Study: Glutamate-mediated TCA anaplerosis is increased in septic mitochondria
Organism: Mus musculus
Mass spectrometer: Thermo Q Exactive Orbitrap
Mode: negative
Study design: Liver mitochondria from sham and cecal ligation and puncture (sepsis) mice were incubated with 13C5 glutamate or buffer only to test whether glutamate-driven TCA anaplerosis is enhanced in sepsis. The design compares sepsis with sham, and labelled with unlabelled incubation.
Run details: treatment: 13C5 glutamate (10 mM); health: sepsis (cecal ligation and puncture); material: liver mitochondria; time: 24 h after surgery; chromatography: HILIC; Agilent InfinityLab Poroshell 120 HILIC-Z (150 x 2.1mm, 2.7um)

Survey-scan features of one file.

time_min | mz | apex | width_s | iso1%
1.41 | 246.122 | 3.5e5 | 4 | -
1.41 | 131.083 | 3.4e5 | 4 | -
1.41 | 101.072 | 2.6e5 | 4 | -
1.41 | 178.073 | 2.3e5 | 3 | -
1.41 | 225.062 | 1.9e5 | 3 | -
1.42 | 628.178 | 6.4e5 | 3 | 18
1.42 | 264.110 | 5.4e5 | 2 | -
1.42 | 143.035 | 5.2e5 | 4 | -
1.42 | 201.089 | 4.3e5 | 3 | -
1.42 | 480.185 | 4.2e5 | 3 | 26
1.42 | 355.137 | 3.5e5 | 4 | -
1.42 | 263.126 | 2.1e5 | 4 | -
1.42 | 718.217 | 1.9e5 | 3 | -
1.43 | 205.084 | 2.9e6 | 3 | 8
1.43 | 161.046 | 2.2e6 | 3 | 6
1.43 | 649.232 | 2.0e6 | 3 | 25
1.43 | 221.067 | 1.5e6 | 3 | -
1.43 | 246.110 | 1.4e6 | 2 | -
1.43 | 622.221 | 9.4e5 | 2 | -
1.43 | 549.169 | 8.1e5 | 2 | -
1.43 | 369.153 | 5.2e5 | 2 | -
1.43 | 539.140 | 5.1e5 | 2 | -
1.43 | 426.163 | 4.5e5 | 2 | -
1.43 | 608.206 | 4.2e5 | 2 | -
1.43 | 192.088 | 3.3e5 | 2 | -
1.43 | 281.089 | 2.6e5 | 2 | -
1.43 | 605.195 | 2.1e5 | 3 | -
1.43 | 592.211 | 2.1e5 | 2 | -
1.44 | 383.121 | 1.4e6 | 3 | 16
1.44 | 425.131 | 8.7e5 | 2 | -
1.44 | 811.282 | 8.2e5 | 2 | -
1.45 | 517.190 | 3.6e6 | 2 | -
1.45 | 404.106 | 2.9e6 | 25 | -
1.45 | 433.121 | 2.7e6 | 2 | -
1.45 | 1007.322 | 2.4e6 | 2 | 41
1.45 | 501.195 | 2.4e6 | 2 | -
1.45 | 473.164 | 2.1e6 | 2 | -
1.45 | 547.201 | 1.9e6 | 2 | -
1.45 | 561.216 | 1.7e6 | 2 | -
1.45 | 430.158 | 1.5e6 | 2 | -
1.45 | 415.110 | 1.3e6 | 2 | -
1.45 | 556.167 | 1.2e6 | 2 | -
1.45 | 588.227 | 7.0e5 | 2 | -
1.45 | 574.212 | 6.4e5 | 2 | -
1.45 | 600.300 | 6.0e5 | 3 | -
1.45 | 658.234 | 2.0e5 | 3 | -
1.47 | 71.013 | 1.7e6 | 2 | -
1.47 | 459.137 | 3.0e5 | 8 | -
1.47 | 101.022 | 2.3e5 | 8 | -
1.47 | 417.126 | 4.3e6 | 7 | 15
1.47 | 76.139 | 3.4e6 | 3 | -
1.47 | 71.013 | 2.4e6 | 3 | -
1.47 | 342.120 | 2.3e6 | 3 | -
1.47 | 684.198 | 2.0e6 | 5 | 25
1.47 | 429.126 | 1.7e6 | 6 | -
1.47 | 729.230 | 1.5e6 | 6 | 27
1.47 | 113.930 | 1.5e6 | 3 | -
1.47 | 681.209 | 1.2e6 | 5 | 24
1.47 | 170.809 | 1.1e6 | 6 | -
1.47 | 445.157 | 9.9e5 | 15 | -
1.47 | 82.586 | 8.9e5 | 3 | -
1.47 | 456.173 | 7.0e5 | 2 | -
1.47 | 85.280 | 6.3e5 | 2 | -
1.47 | 464.143 | 6.1e5 | 4 | -
1.47 | 76.251 | 5.9e5 | 3 | -
1.47 | 114.042 | 5.8e5 | 2 | -
1.47 | 405.109 | 3.5e5 | 8 | -
1.47 | 688.463 | 3.4e5 | 12 | -
1.47 | 171.060 | 3.1e5 | 6 | -
1.47 | 435.092 | 3.0e5 | 6 | -
1.47 | 683.699 | 2.5e5 | 6 | -
1.48 | 119.034 | 2.4e6 | 4 | -
1.48 | 388.111 | 1.4e6 | 5 | 20
1.48 | 443.142 | 7.8e5 | 8 | -
1.48 | 339.281 | 7.5e5 | 6 | -
1.48 | 688.455 | 6.3e5 | 5 | -
1.48 | 521.174 | 4.2e5 | 7 | -
1.48 | 488.164 | 4.2e5 | 5 | -
1.48 | 501.220 | 4.0e5 | 11 | -
1.48 | 403.481 | 2.6e5 | 5 | -
1.48 | 413.131 | 2.4e5 | 5 | -
1.48 | 398.801 | 2.2e5 | 6 | -
1.48 | 92.327 | 2.2e5 | 2 | -
1.49 | 431.142 | 1.2e6 | 7 | 17
1.49 | 342.951 | 6.8e5 | 5 | -
1.49 | 469.132 | 6.0e5 | 4 | -
1.49 | 678.056 | 5.9e5 | 5 | -
1.49 | 239.078 | 3.6e5 | 5 | -
1.49 | 441.126 | 3.2e5 | 7 | -
1.49 | 682.751 | 2.6e5 | 8 | -
1.50 | 221.067 | 3.4e6 | 4 | -
1.50 | 101.025 | 2.0e6 | 7 | -
1.50 | 85.279 | 1.3e6 | 15 | -
1.50 | 113.024 | 1.0e6 | 6 | -
1.50 | 342.955 | 5.5e5 | 7 | -
1.50 | 339.279 | 5.2e5 | 13 | -
1.50 | 384.116 | 4.6e5 | 5 | -
1.50 | 117.124 | 4.2e5 | 6 | -
1.50 | 721.198 | 4.1e5 | 6 | -
1.50 | 678.046 | 4.0e5 | 13 | -
1.50 | 339.094 | 3.5e5 | 5 | -
1.50 | 100.285 | 3.2e5 | 17 | -
1.50 | 92.326 | 2.9e5 | 5 | -
1.50 | 321.083 | 2.7e5 | 4 | -
1.50 | 1029.343 | 2.6e5 | 11 | -
1.50 | 128.587 | 2.4e5 | 4 | -
1.51 | 401.118 | 1.7e6 | 7 | -
1.51 | 341.093 | 1.5e6 | 6 | -
1.51 | 89.023 | 1.0e6 | 2 | -
1.51 | 113.930 | 7.1e5 | 9 | -
1.51 | 341.086 | 5.1e5 | 3 | -
1.51 | 131.035 | 3.8e5 | 4 | -
1.51 | 746.254 | 3.2e5 | 5 | -
1.51 | 73.030 | 2.6e5 | 8 | -
1.52 | 161.046 | 1.1e6 | 9 | -
1.52 | 208.060 | 8.8e5 | 3 | -
1.52 | 416.143 | 4.9e5 | 5 | -
1.52 | 87.009 | 4.8e5 | 9 | -
1.52 | 208.057 | 2.8e5 | 7 | -
1.52 | 574.211 | 2.1e5 | 10 | -
1.53 | 253.094 | 1.8e6 | 7 | -
1.53 | 208.060 | 1.0e6 | 7 | -
1.53 | 545.222 | 9.3e5 | 10 | -
1.53 | 205.083 | 2.4e5 | 3 | -
1.53 | 126.031 | 1.9e5 | 9 | -
1.54 | 401.146 | 1.2e6 | 16 | -
1.54 | 79.957 | 1.1e6 | 8 | -
1.54 | 99.147 | 9.8e5 | 3 | -
1.54 | 180.088 | 7.6e5 | 11 | -
1.54 | 458.189 | 6.3e5 | 17 | -
1.54 | 208.074 | 3.8e5 | 7 | -
1.54 | 137.548 | 3.7e5 | 13 | -
1.54 | 446.160 | 2.9e5 | 9 | -
1.54 | 114.042 | 2.5e5 | 8 | -
1.54 | 586.248 | 2.4e5 | 21 | -
1.54 | 130.051 | 2.0e5 | 11 | -
1.55 | 71.014 | 8.6e5 | 7 | -
1.55 | 529.227 | 5.0e5 | 18 | -
1.55 | 388.129 | 2.6e5 | 13 | -
1.55 | 203.104 | 2.5e5 | 7 | -
1.55 | 546.439 | 2.3e5 | 10 | -
1.55 | 759.240 | 2.1e5 | 10 | -
1.56 | 79.957 | 1.2e6 | 4 | -
1.56 | 712.234 | 2.7e5 | 13 | -
1.57 | 121.030 | 8.1e5 | 10 | -
1.57 | 159.030 | 3.7e5 | 13 | -
1.57 | 99.259 | 3.7e5 | 3 | -
1.57 | 207.051 | 2.1e5 | 18 | -
1.57 | 83.014 | 2.0e5 | 4 | -
1.58 | 127.015 | 8.7e5 | 17 | -
1.58 | 103.040 | 7.2e5 | 7 | -
1.58 | 115.040 | 5.2e5 | 7 | -
1.58 | 550.226 | 2.2e5 | 6 | -
1.59 | 119.035 | 1.1e6 | 3 | -
1.59 | 79.957 | 9.1e5 | 4 | -
1.59 | 209.062 | 6.7e5 | 11 | -
1.59 | 452.136 | 4.8e5 | 3 | -
1.59 | 829.291 | 4.4e5 | 13 | -
1.59 | 243.063 | 2.4e5 | 8 | -
1.60 | 179.056 | 1.5e6 | 13 | -
1.60 | 101.025 | 1.3e6 | 4 | -
1.60 | 75.009 | 1.2e6 | 12 | -
1.60 | 208.060 | 1.1e6 | 5 | -
1.60 | 209.065 | 1.0e6 | 25 | -
1.60 | 134.047 | 5.8e5 | 7 | -
1.60 | 85.030 | 3.3e5 | 6 | -
1.60 | 609.190 | 3.2e5 | 3 | -
1.60 | 267.074 | 3.1e5 | 3 | -
1.60 | 193.072 | 3.0e5 | 6 | -
1.60 | 105.019 | 2.0e5 | 5 | -
1.61 | 89.024 | 9.2e5 | 3 | -
1.61 | 113.025 | 7.6e5 | 4 | -
1.61 | 683.146 | 1.9e5 | 7 | -
1.61 | 808.237 | 1.9e5 | 11 | -
1.63 | 99.147 | 8.7e5 | 6 | -
1.63 | 105.038 | 5.3e5 | 10 | -
1.63 | 401.149 | 4.5e5 | 3 | -
1.63 | 339.283 | 3.4e5 | 9 | -
1.63 | 99.259 | 2.9e5 | 13 | -
1.63 | 688.454 | 2.8e5 | 6 | -
1.63 | 532.209 | 2.1e5 | 7 | -
1.64 | 76.028 | 4.9e6 | 9 | -
1.64 | 89.024 | 2.2e6 | 9 | 5
1.64 | 221.067 | 1.7e6 | 11 | -
1.64 | 71.014 | 6.5e5 | 6 | -
1.64 | 515.210 | 4.1e5 | 16 | -
1.64 | 802.281 | 2.3e5 | 11 | -
1.65 | 212.076 | 4.4e6 | 10 | -
1.65 | 87.045 | 9.1e5 | 14 | -
1.65 | 113.025 | 7.4e5 | 7 | -
1.65 | 683.282 | 3.0e5 | 7 | -
1.65 | 678.055 | 2.8e5 | 6 | -
1.65 | 341.099 | 3.1e6 | 9 | 15
1.65 | 208.060 | 1.1e6 | 3 | -
1.65 | 122.025 | 6.2e5 | 11 | -
1.66 | 401.118 | 1.1e6 | 13 | -
1.66 | 103.040 | 1.0e6 | 6 | -
1.66 | 228.071 | 2.3e5 | 13 | -
1.66 | 467.128 | 2.1e5 | 14 | -
1.67 | 159.103 | 1.0e6 | 14 | 10
